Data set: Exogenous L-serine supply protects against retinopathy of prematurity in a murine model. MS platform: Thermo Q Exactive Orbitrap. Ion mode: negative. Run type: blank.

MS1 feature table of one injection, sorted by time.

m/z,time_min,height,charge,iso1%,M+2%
154.982,18.98,1.0e4,-,-,-
172.916,19.00,3.4e4,-,-,-
304.927,19.00,2.5e4,-,-,-
76.981,19.00,7.4e3,-,-,-
197.993,19.05,3.2e4,-,-,-
241.216,19.05,5.5e3,-,-,-
192.918,19.07,7.2e3,-,-,-
88.465,19.07,6.6e3,-,-,-
96.008,19.07,5.9e3,-,-,-
161.045,19.09,6.8e3,-,-,-
73.028,19.09,6.7e3,-,-,-
221.823,19.09,5.4e3,-,-,-
149.045,19.14,8.6e3,-,-,-
190.072,19.14,8.2e3,-,-,-
90.009,19.21,1.5e4,-,-,-
254.906,19.21,1.3e4,-,-,-
161.045,19.21,7.1e3,-,-,-
172.915,19.23,3.5e4,-,-,-
154.911,19.23,1.6e4,-,-,-
118.992,19.23,1.5e4,-,-,-
76.956,19.23,1.4e4,-,-,-
88.466,19.23,6.2e3,-,-,-
197.996,19.26,1.2e4,-,-,-
234.928,19.28,9.1e3,-,-,-
121.020,19.28,7.6e3,-,-,-
78.364,19.28,6.4e3,-,-,-
232.895,19.30,6.7e3,-,-,-
167.982,19.33,2.7e4,-,-,-
312.898,19.33,1.8e4,-,-,-
84.462,19.33,7.1e3,-,-,-
342.997,19.33,6.8e3,-,-,-
314.872,19.35,5.8e3,-,-,-
136.935,19.37,2.0e4,-,-,-
172.997,19.39,2.9e4,-,-,-
78.364,19.39,6.2e3,-,-,-
294.887,19.42,2.6e4,-,-,-
172.916,19.46,3.6e4,-,-,-
105.044,19.46,1.6e4,-,-,-
118.992,19.46,1.5e4,-,-,-
122.035,19.49,2.2e4,-,-,-
150.066,19.49,1.4e4,-,-,-
149.045,19.49,9.4e3,-,-,-
175.061,19.49,9.1e3,-,-,-
174.973,19.49,8.1e3,-,-,-
161.045,19.49,5.6e3,-,-,-
216.921,19.53,1.2e4,-,-,-
121.020,19.56,6.7e3,-,-,-
372.865,19.56,6.3e3,-,-,-
172.998,19.58,2.8e4,-,-,-
176.928,19.58,1.9e4,-,-,-
154.982,19.58,1.5e4,-,-,-
119.039,19.58,1.5e4,-,-,-
76.981,19.58,1.3e4,-,-,-
95.983,19.58,6.4e3,-,-,-
136.935,19.60,1.8e4,-,-,-
94.962,19.62,3.5e4,-,-,-
84.463,19.62,6.5e3,-,-,-
195.938,19.65,1.3e4,-,-,-
334.879,19.65,7.5e3,-,-,-
221.825,19.65,5.9e3,-,-,-
192.984,19.67,8.2e3,-,-,-
84.464,19.67,6.3e3,-,-,-
184.993,19.69,1.7e4,-,-,-
164.938,19.69,1.0e4,-,-,-
244.960,19.72,2.6e4,-,-,-
188.964,19.72,2.0e4,-,-,-
252.929,19.72,6.5e3,-,-,-
216.829,19.72,6.0e3,-,-,-
313.930,19.74,1.9e4,-,-,-
149.045,19.74,1.2e4,-,-,-
108.019,19.74,1.1e4,-,-,-
161.045,19.74,8.2e3,-,-,-
137.034,19.74,6.5e3,-,-,-
135.030,19.74,5.6e3,-,-,-
214.072,19.74,5.3e3,-,-,-
150.937,19.76,2.4e4,-,-,-
207.829,19.76,9.4e3,-,-,-
101.005,19.76,9.2e3,-,-,-
147.028,19.76,7.8e3,-,-,-
226.949,19.78,1.4e4,-,-,-
78.364,19.78,6.0e3,-,-,-
372.834,19.81,6.0e3,-,-,-
168.947,19.83,3.0e4,-,-,-
172.914,19.83,2.3e4,-,-,-
168.979,19.83,2.1e4,-,-,-
256.889,19.83,7.9e3,-,-,-
210.913,19.88,2.0e4,-,-,-
74.993,19.88,1.5e4,-,-,-
190.917,19.88,7.7e3,-,-,-
221.827,19.88,5.4e3,-,-,-
176.928,19.90,1.9e4,-,-,-
190.929,19.90,1.3e4,-,-,-
222.940,19.90,5.8e3,-,-,-
119.039,19.92,1.5e4,-,-,-
187.061,19.92,7.0e3,-,-,-
149.045,19.97,6.4e3,-,-,-
154.912,19.99,1.7e4,-,-,-
78.365,19.99,5.4e3,-,-,-
172.998,20.02,2.9e4,-,-,-
228.088,20.02,5.4e3,-,-,-
